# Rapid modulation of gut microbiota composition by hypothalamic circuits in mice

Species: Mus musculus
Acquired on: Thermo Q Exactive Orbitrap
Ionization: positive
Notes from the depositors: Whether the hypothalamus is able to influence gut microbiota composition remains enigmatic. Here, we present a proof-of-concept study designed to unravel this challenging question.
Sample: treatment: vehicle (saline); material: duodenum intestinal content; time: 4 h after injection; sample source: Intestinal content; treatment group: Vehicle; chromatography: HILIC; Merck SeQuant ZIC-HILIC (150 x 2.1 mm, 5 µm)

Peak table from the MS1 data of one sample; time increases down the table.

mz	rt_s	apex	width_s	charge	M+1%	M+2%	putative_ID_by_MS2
81.0447	655	1.7e7	16	-	-	-
150.0583	655	1.6e7	38	-	-	-	Methionine, C5H11NO2S [M+H]+
104.0706	655	7.1e6	32	-	-	-
120.0808	655	5.4e6	38	1	8	-
156.0720	655	3.3e6	41	-	-	-
176.1134	655	2.9e6	41	-	-	-
126.0220	658	3.9e8	13	1	2	5
143.0485	658	6.4e7	13	-	-	-
163.9777	658	3.2e7	10	-	-	-
167.0484	658	9.2e6	13	-	-	-	C4H11N2O3S+
90.0538	658	3.9e6	38	-	-	-
83.0604	661	7.0e7	26	-	-	-
90.0913	661	3.9e6	35	-	-	-
132.0656	665	7.6e6	10	1	5	-
130.0862	665	3.4e6	16	-	-	-	C6H12NO2+
148.0968	665	3.2e6	13	1	6	-	C6H14NO3+
229.1545	665	2.6e6	19	1	13	-	C11H21N2O3+
215.1389	665	2.4e6	13	-	-	-	C10H19N2O3+
137.0458	665	2.0e6	192	-	-	-
79.9899	668	5.8e6	19	-	-	-
90.0550	671	6.8e8	16	1	3	-
120.0656	671	6.8e7	22	1	4	-
166.0862	671	2.8e7	25	-	-	-	Phenylalanine, C9H11NO2 [M+H]+
81.0448	671	1.9e7	16	-	-	-
94.0620	671	1.4e7	13	-	-	-
125.0760	671	9.1e6	19	-	-	-
217.1545	671	3.1e6	10	-	-	-	C10H21N2O3+
91.0520	671	2.8e6	16	-	-	-
102.0550	671	2.3e6	16	-	-	-
131.0816	674	4.2e6	13	1	16	100
74.0601	674	3.3e6	32	-	-	-
170.0325	674	3.1e6	13	-	-	-
132.0698	674	3.0e6	13	-	-	-
132.0850	674	2.1e6	13	-	-	-
90.0773	674	1.9e6	16	-	-	-
132.0768	677	2.2e9	13	1	0	-
263.1460	677	1.6e8	13	1	8	1	C8H19N6O4+
133.0800	677	9.8e7	13	1	2	-
133.0738	677	2.3e7	13	1	5	-
154.0586	677	6.6e6	16	1	4	-
264.1429	677	2.9e6	13	-	-	-
83.0604	680	6.9e7	9	-	-	-
247.0574	680	3.3e6	13	-	-	-
144.1019	684	2.5e6	16	-	-	-	C7H14NO2+
90.0551	687	7.6e7	13	-	-	-
116.0707	687	9.3e6	13	-	-	-
64.0160	687	5.7e6	13	-	-	-
189.1233	687	3.7e6	13	-	-	-
120.0807	687	2.9e6	13	-	-	-
62.0603	687	2.1e6	122	-	-	-
148.0604	690	5.7e7	9	-	-	-	C5H9NO4 [M+H]+
90.9757	690	2.4e6	9	-	-	-
64.0160	693	1.9e8	10	1	3	-
105.0423	693	1.5e8	10	1	5	-	C4H6N2Na+
83.0604	693	5.4e7	19	1	4	-
192.0242	693	1.3e7	13	-	-	-
265.1115	693	9.7e6	16	1	11	4	Thiamine, C12H17N4OS [M]+
158.9641	696	9.0e7	19	1	2	-
226.9514	696	7.9e7	19	-	-	-
132.0032	696	3.1e7	19	-	-	-
294.9387	696	3.0e7	19	1	4	2
308.0907	696	5.4e6	13	1	10	-
136.0481	696	5.1e6	38	1	5	-
330.0726	696	5.0e6	13	1	10	-
352.0546	696	4.2e6	10	-	-	-
374.0365	696	3.8e6	10	-	-	-
442.0241	696	1.9e6	10	-	-	-
64.0160	699	1.5e8	19	1	3	-
702.8631	699	1.8e6	16	-	-	-
64.0160	703	1.5e8	16	1	3	-
90.9767	703	7.8e7	16	1	1	1
231.1702	706	2.5e6	13	-	-	-
64.0160	709	8.5e7	16	-	-	-
191.0403	709	4.0e6	10	-	-	-
83.0604	712	6.4e7	26	-	-	-
147.0764	712	9.8e6	13	1	5	1	C5H10N2O3 [M+H]+
120.0032	712	6.1e6	13	-	-	-
255.9778	712	1.7e6	10	-	-	-
90.0551	715	2.3e7	16	-	-	-
95.0604	715	7.4e6	77	-	-	-	C5H7N2+
79.0431	715	1.9e6	16	-	-	-
117.0658	715	1.7e6	10	-	-	-	C4H9N2O2+
81.0448	719	2.0e7	29	-	-	-
116.0706	719	5.3e6	26	-	-	-
90.0914	719	4.0e6	55	-	-	-
133.0608	722	2.2e7	13	1	4	-
106.0499	722	1.6e7	16	1	3	-
110.0570	722	1.8e6	16	-	-	-
76.0394	725	2.9e7	16	-	-	-
134.0448	728	6.7e6	13	1	4	-	C4H7NO4 [M+H]+
83.0604	731	6.2e7	32	-	-	-
361.1828	738	4.8e6	13	1	12	2	C13H25N6O6+
90.0550	748	1.8e7	29	-	-	-
116.0706	748	5.6e6	32	-	-	-
120.0655	748	4.9e6	68	-	-	-	C4H10NO3+
104.0706	748	2.6e6	16	-	-	-	C4H10NO2+
177.0870	751	1.7e6	19	1	7	-
104.0707	754	1.8e6	26	-	-	-	C4H10NO2+
176.1030	757	1.9e7	13	1	6	-	Citrulline, C6H13N3O3 [M+H]+
159.0764	757	3.6e6	13	-	-	-	C6H11N2O3+
83.0604	760	6.6e7	29	1	0	-
81.0448	760	1.9e7	90	-	-	-	C4H5N2+
95.0604	760	7.4e6	19	-	-	-	C5H7N2+
216.0632	764	6.5e7	13	1	5	1
238.0450	764	2.3e6	13	-	-	-
169.0971	773	2.2e6	13	1	11	-
100.0757	773	1.7e6	42	-	-	-
303.1449	777	5.1e6	13	1	14	-
269.1606	796	8.5e6	13	1	12	-
132.1019	799	2.6e7	110	1	7	-	C6H14NO2+
90.0550	799	2.5e7	23	-	-	-
114.0663	802	1.3e8	128	1	0	-
115.0695	802	6.0e6	157	-	-	-
280.0917	806	1.4e7	19	1	8	1
258.0989	806	8.2e6	13	-	-	-
537.1946	806	4.9e6	13	1	17	4	C16H40N2NaO12P2+
258.0917	806	2.6e6	13	1	6	-
296.0654	806	2.6e6	16	-	-	-	C8H20NO6P [M+K]+
258.1101	809	9.5e8	13	1	9	1
83.0604	809	8.6e7	16	-	-	-
515.2129	809	6.3e7	13	1	17	4	C16H41N2O12P2+
772.3155	809	5.5e6	13	1	24	-
259.1078	809	3.1e6	13	-	-	-
124.9991	809	2.9e6	13	-	-	-
184.0733	809	2.4e6	13	-	-	-	C5H15NO4P+
64.5264	809	2.1e6	13	-	-	-
116.0709	812	2.5e6	22	-	-	-
132.1019	818	1.8e7	22	-	-	-
90.0550	818	1.8e7	19	-	-	-
76.0394	818	4.3e6	29	-	-	-
120.0655	818	3.4e6	29	-	-	-
83.0604	822	6.7e7	39	-	-	-
132.0768	822	2.6e6	51	-	-	-
81.0448	831	1.7e7	42	-	-	-
74.0601	834	2.6e6	13	1	3	-
105.0424	841	1.9e6	45	-	-	-	C4H6N2Na+
132.1019	847	1.2e7	58	-	-	-
90.0550	851	1.1e7	16	-	-	-
120.0655	851	2.0e6	83	-	-	-
206.0552	876	4.2e6	22	1	6	-
184.0667	876	1.8e6	13	-	-	-
184.0734	879	2.1e8	19	1	5	1	C5H15NO4P+
367.1391	879	2.9e7	16	1	10	2
166.0863	879	3.3e6	16	-	-	-	Phenylalanine, C9H11NO2 [M+H]+
550.2053	879	2.1e6	13	1	16	-
83.0604	883	7.6e7	19	-	-	-
255.1449	892	5.0e6	13	1	11	-
64.0160	892	2.0e6	26	-	-	-
114.0663	895	1.2e8	221	-	-	-	C4H8N3O+
203.1502	895	5.5e6	13	1	8	-	C8H19N4O2+
90.0914	895	4.3e6	22	-	-	-
322.1870	895	2.7e6	16	1	16	-
227.1249	895	1.7e6	80	1	9	-	C8H15N6O2+
81.0448	899	1.6e7	22	-	-	-	C4H5N2+
132.1019	899	8.0e6	35	-	-	-	C6H14NO2+
90.0550	902	7.5e6	42	-	-	-
74.0601	908	3.3e6	22	-	-	-
151.0614	908	2.8e6	32	-	-	-	C6H7N4O+
104.0706	908	1.7e6	51	-	-	-	C4H10NO2+
288.2027	915	3.4e6	35	1	13	-
90.0914	918	4.6e6	29	-	-	-
81.0448	921	1.6e7	45	-	-	-	C4H5N2+
319.1398	921	2.8e6	13	1	14	-
240.1704	921	1.9e6	13	1	12	-	C12H22N3O2+
100.0757	924	1.9e6	58	-	-	-
132.1019	927	9.7e6	13	-	-	-
292.2017	930	8.9e6	13	1	17	-	C16H26N3O2+
90.0550	930	8.9e6	16	-	-	-
104.1070	930	7.1e6	13	1	7	-
132.0768	930	5.2e6	13	1	5	-
260.1967	930	4.1e6	16	1	12	-	H-Lys-Leu-OH, C12H25N3O3 [M+H]+
79.9898	930	1.8e6	22	-	-	-
115.0697	934	3.3e6	16	-	-	-
83.0604	940	5.0e7	26	-	-	-
90.0550	940	1.2e7	16	-	-	-
132.1019	940	1.1e7	19	-	-	-
100.0757	940	1.8e6	22	-	-	-
105.0424	940	1.8e6	22	-	-	-	C4H6N2Na+
166.0862	946	4.6e6	64	-	-	-	Phenylalanine, C9H11NO2 [M+H]+
151.0614	946	3.3e6	19	-	-	-	C6H7N4O+
137.0458	946	2.0e6	29	-	-	-
90.0914	950	4.4e6	38	-	-	-
255.1449	950	1.9e6	16	1	12	-
74.0965	950	1.7e6	22	-	-	-
83.0604	953	4.4e7	13	-	-	-
90.0549	956	5.6e6	13	-	-	-
170.0923	956	3.0e6	10	1	7	-
260.1966	959	2.5e6	13	1	12	-
156.0768	969	7.2e7	13	1	7	-
83.0604	969	6.1e7	25	-	-	-
165.0879	969	2.3e7	10	-	-	-
110.0713	969	2.4e6	13	1	6	-	C5H8N3+
178.0586	969	1.8e6	16	-	-	-
132.1019	972	4.1e7	13	1	6	-
118.0862	972	1.7e7	13	1	6	-
116.0706	972	5.9e6	13	1	5	29
76.0393	972	5.1e6	16	1	2	-
139.1190	972	4.0e6	13	-	-	-
115.0697	972	3.9e6	22	-	-	-
104.0706	972	2.0e6	29	-	-	-
122.0844	972	1.8e6	16	-	-	-
90.0550	975	1.5e7	45	1	9	1
120.0655	975	2.0e6	42	1	6	-
137.0458	982	1.8e6	19	-	-	-
90.0913	985	4.5e6	29	-	-	-
175.1190	991	1.1e8	13	1	7	-
81.0448	991	1.6e7	80	-	-	-	C4H5N2+
95.0604	991	5.5e6	109	-	-	-	C5H7N2+
185.1271	991	4.2e6	13	-	-	-
349.2302	991	2.1e6	13	-	-	-	C12H29N8O4+
100.0757	991	2.0e6	51	-	-	-
83.0604	994	5.9e7	29	-	-	-
274.1872	1001	1.8e6	16	1	10	-	C11H24N5O3+
227.1139	1007	3.0e6	16	1	8	-	C9H15N4O3+
570.3246	1011	1.9e6	16	1	27	7	C25H44N7O8+
147.1128	1017	4.3e7	13	1	7	-
130.0863	1017	6.5e6	16	1	7	-	C6H12NO2+
179.1284	1017	4.7e6	19	2	19	-
155.1270	1017	2.9e6	13	-	-	-
357.2492	1017	1.8e6	19	1	17	-
83.0604	1020	4.8e7	45	-	-	-
132.0768	1023	2.0e6	19	1	3	-
104.1070	1023	2.0e6	13	-	-	-	C5H14NO+
185.1285	1027	1.8e6	16	2	17	-
81.0448	1036	1.4e7	29	-	-	-
100.0757	1036	2.2e6	35	-	-	-
133.0972	1039	2.9e6	16	1	5	2
116.0707	1039	1.9e6	19	-	-	-
189.1597	1043	3.0e6	16	1	8	-	Nepsilon,nepsilon,nepsilon-trimethyllysine, C9H20N2O2 [M+H]+
90.0550	1062	6.0e6	42	-	-	-
95.0604	1071	4.5e6	19	-	-	-	C5H7N2+
246.1559	1075	3.5e6	13	1	10	-	C9H20N5O3+
132.0768	1075	2.3e6	13	-	-	-
81.0448	1078	1.3e7	45	-	-	-
100.0757	1078	2.0e6	83	-	-	-
83.0604	1081	4.8e7	35	-	-	-
76.0394	1081	4.3e6	16	-	-	-
64.0160	1081	2.9e6	227	-	-	-
105.0424	1081	2.2e6	147	-	-	-	C4H6N2Na+
74.0965	1081	2.0e6	147	-	-	-
132.1019	1084	2.7e7	19	1	6	-
118.0862	1084	1.2e7	19	-	-	-
166.0862	1084	5.2e6	19	1	9	-	Phenylalanine, C9H11NO2 [M+H]+
90.0913	1084	4.9e6	35	-	-	-
116.0706	1084	4.8e6	19	1	5	5
151.0615	1084	3.6e6	90	-	-	-	C6H7N4O+
276.1664	1084	2.8e6	16	1	10	-
137.0458	1084	2.4e6	118	1	6	-	Hypoxanthine, C5H4N4O [M+H]+
150.0583	1084	2.4e6	16	-	-	-	Methionine, C5H11NO2S [M+H]+
104.0706	1084	1.8e6	16	-	-	-
139.1190	1087	2.7e6	19	-	-	-
189.1345	1091	5.5e6	13	1	7	-
218.1498	1097	3.1e6	13	1	11	-	C9H20N3O3+
83.0604	1103	4.6e7	42	-	-	-
248.1603	1107	2.2e6	13	1	10	-
151.0614	1113	3.3e6	38	-	-	-	C6H7N4O+
81.0448	1116	1.3e7	45	-	-	-
262.1507	1116	2.6e6	13	1	9	-
74.0965	1123	1.9e6	29	-	-	-
132.1019	1145	4.1e6	29	-	-	-	C6H14NO2+
74.0965	1145	2.1e6	26	-	-	-
95.0604	1148	4.1e6	29	-	-	-	C5H7N2+
100.0756	1148	2.1e6	106	-	-	-
84.0637	1148	2.1e6	55	-	-	-
126.1026	1152	2.2e6	16	1	7	-	C6H12N3+
74.0965	1165	2.1e6	13	-	-	-
188.1757	1168	8.1e6	16	1	9	-	N1-Acetylspermidine, C9H21N3O [M+H]+
95.0603	1174	4.3e6	55	-	-	-	C5H7N2+
90.0913	1177	4.5e6	81	-	-	-
151.0614	1177	2.7e6	42	-	-	-	C6H7N4O+
81.0448	1193	1.1e7	16	-	-	-
112.0869	1200	7.5e6	19	1	6	-
116.0705	1213	2.6e6	125	-	-	-
115.0694	1213	1.8e6	39	-	-	-
90.0913	1222	4.4e6	32	-	-	-
64.0159	1222	2.5e6	74	-	-	-
83.0603	1226	4.1e7	32	1	5	-
167.0126	1229	3.1e6	29	1	6	-
105.0423	1238	2.3e6	87	-	-	-	C4H6N2Na+
83.0603	1248	4.0e7	26	-	-	-
114.0663	1251	3.8e7	398	1	0	-	C4H8N3O+
81.0447	1251	1.2e7	83	-	-	-
90.0549	1251	4.2e6	32	-	-	-
74.0964	1251	2.1e6	93	-	-	-
151.0613	1254	3.5e6	103	-	-	-	C6H7N4O+
74.0965	1280	2.0e6	26	-	-	-
90.0550	1287	4.0e6	35	-	-	-
81.0448	1296	1.2e7	32	-	-	-	C4H5N2+
90.0914	1296	4.3e6	19	-	-	-	C4H12NO+
95.0604	1296	4.2e6	51	-	-	-	C5H7N2+
100.0757	1296	2.3e6	90	-	-	-
83.0604	1299	4.2e7	26	-	-	-
89.1073	1299	2.9e6	10	1	7	-	C4H12N2 [M+H]+
89.1073	1306	4.9e6	13	1	4	-
72.0809	1306	1.8e6	13	1	4	-
81.0449	1322	1.2e7	26	-	-	-	C4H5N2+
83.0605	1328	3.8e7	16	-	-	-
90.0914	1328	4.1e6	13	-	-	-
90.0551	1328	3.0e6	22	-	-	-
81.0449	1338	1.1e7	23	-	-	-
90.0551	1341	3.6e6	19	-	-	-
64.0160	1341	2.3e6	35	-	-	-
83.0605	1344	4.2e7	16	-	-	-
83.0605	1351	3.8e7	13	-	-	-
95.0604	1351	4.0e6	22	-	-	-	C5H7N2+
64.0160	1351	2.2e6	13	-	-	-
100.0758	1354	2.1e6	22	-	-	-
74.0965	1354	2.1e6	106	-	-	-
64.0160	1364	2.3e6	26	-	-	-
95.0605	1376	4.0e6	26	-	-	-	C5H7N2+
100.0758	1380	2.5e6	26	-	-	-
83.0604	1383	3.8e7	35	-	-	-
151.0615	1386	2.7e6	177	-	-	-	C6H7N4O+
137.0459	1386	1.8e6	87	-	-	-
64.0160	1389	2.4e6	42	1	4	-
83.0604	1421	4.1e7	51	-	-	-
95.0604	1421	4.0e6	32	-	-	-	C5H7N2+
74.0965	1421	2.0e6	35	-	-	-
95.0604	1437	4.0e6	13	-	-	-
74.0965	1437	1.8e6	23	-	-	-
90.0550	1447	6.9e6	42	-	-	-
132.1020	1450	6.0e6	42	-	-	-
90.0550	1476	1.4e7	13	1	3	-
132.1020	1476	1.4e7	13	1	6	-
118.0863	1476	4.4e6	13	-	-	-
116.0706	1476	3.6e6	13	1	4	-
137.0458	1476	2.1e6	35	-	-	-
166.0863	1479	6.0e6	26	1	10	-	Phenylalanine, C9H11NO2 [M+H]+
64.0160	1479	2.8e6	35	-	-	-
150.0584	1479	2.7e6	16	-	-	-	Methionine, C5H11NO2S [M+H]+
120.0656	1479	2.0e6	26	1	4	-
81.0448	1483	1.3e7	19	-	-	-	C4H5N2+
116.0706	1486	1.9e6	83	1	9	-
83.0604	1492	4.7e7	48	1	5	-
90.0914	1512	4.5e6	16	-	-	-
137.0459	1512	1.9e6	83	-	-	-
151.0615	1515	2.9e6	93	-	-	-	C6H7N4O+
64.0160	1515	2.3e6	22	-	-	-
95.0604	1524	5.3e6	26	-	-	-	C5H7N2+
83.0604	1531	5.0e7	38	1	0	-
64.0160	1540	2.6e6	26	-	-	-
83.0604	1544	5.8e7	42	1	0	-
81.0449	1544	1.5e7	42	-	-	-
84.0637	1544	2.5e6	32	-	-	-
100.0757	1547	2.3e6	61	-	-	-	C5H10NO+
144.9822	1566	1.7e6	96	-	-	-
95.0604	1569	6.7e6	19	-	-	-	C5H7N2+
105.0424	1569	2.7e6	408	1	5	-	C4H6N2Na+
132.1020	1579	5.5e6	145	-	-	-	C6H14NO2+
118.0863	1579	3.1e6	109	-	-	-	C5H12NO2+
100.0757	1579	2.6e6	19	-	-	-	C5H10NO+
81.0449	1582	1.8e7	32	-	-	-	C4H5N2+
83.0604	1585	6.1e7	35	-	-	-
95.0605	1585	6.4e6	19	-	-	-	C5H7N2+
90.0914	1585	4.9e6	64	-	-	-
64.0160	1585	2.7e6	26	-	-	-
144.9822	1589	1.7e6	22	-	-	-
100.0757	1592	2.5e6	22	-	-	-	C5H10NO+
64.0160	1595	2.7e6	19	-	-	-
151.0615	1614	2.8e6	100	-	-	-	C6H7N4O+
118.0863	1614	2.7e6	74	-	-	-	C5H12NO2+
64.0160	1614	2.3e6	39	-	-	-
90.0914	1618	4.7e6	13	-	-	-
84.0637	1618	3.0e6	13	-	-	-
144.9822	1618	1.8e6	58	-	-	-
90.0914	1634	5.0e6	19	-	-	-
81.0449	1637	1.8e7	29	1	5	1
95.0604	1637	7.8e6	55	-	-	-	C5H7N2+
100.0757	1640	2.7e6	38	-	-	-
83.0604	1643	6.7e7	55	1	5	-
90.0914	1646	4.1e6	10	-	-	-
83.0604	1672	9.6e7	45	-	-	-
118.0863	1675	3.0e6	16	-	-	-	C5H12NO2+
90.0550	1679	3.1e6	87	-	-	-
151.0615	1679	2.4e6	48	-	-	-	C6H7N4O+
81.0449	1682	1.9e7	74	1	4	1	C4H5N2+
90.0914	1682	5.0e6	77	-	-	-
64.0160	1682	2.0e6	42	-	-	-
144.9822	1682	1.9e6	48	-	-	-
84.0637	1701	5.3e6	48	-	-	-
100.0757	1704	3.2e6	48	1	6	-
64.0161	1704	1.7e6	26	-	-	-
84.0637	1723	4.7e6	26	-	-	-
83.0604	1730	1.2e8	42	1	5	-
84.0808	1739	3.7e6	58	-	-	-	C5H10N+
90.0915	1739	3.7e6	19	-	-	-
81.0449	1749	1.7e7	26	1	5	2
84.0637	1749	6.0e6	22	-	-	-
84.0807	1749	4.0e6	10	1	7	-	C5H10N+
144.9822	1749	1.8e6	26	-	-	-
83.0604	1756	1.2e8	29	1	5	-
83.0604	1768	1.0e8	32	1	4	-
100.0757	1771	2.6e6	19	-	-	-
132.1020	1781	3.8e6	32	-	-	-	C6H14NO2+
81.0449	1784	1.4e7	13	-	-	-
90.0915	1784	3.4e6	13	-	-	-
81.0449	1791	1.7e7	39	1	5	-	C4H5N2+
144.9822	1794	1.9e6	36	-	-	-
90.0550	1798	2.8e6	61	-	-	-
83.0604	1814	5.8e7	32	1	0	-
81.0449	1814	1.6e7	16	-	-	-	C4H5N2+
84.0637	1814	3.1e6	42	-	-	-
90.0915	1820	3.5e6	19	-	-	-
144.9822	1846	2.3e6	45	-	-	-
151.0615	1846	2.1e6	58	-	-	-	C6H7N4O+
81.0449	1862	1.6e7	29	-	-	-
130.0863	1862	2.8e6	271	-	-	-	C6H12NO2+
90.0550	1885	2.6e6	16	-	-	-
83.0604	1888	5.8e7	61	-	-	-
81.0448	1911	1.6e7	32	-	-	-
151.0614	1911	2.3e6	26	-	-	-	C6H7N4O+
83.0604	1933	5.4e7	20	-	-	-
81.0448	1940	1.5e7	49	1	5	-	C4H5N2+
83.0604	1953	5.2e7	26	-	-	-
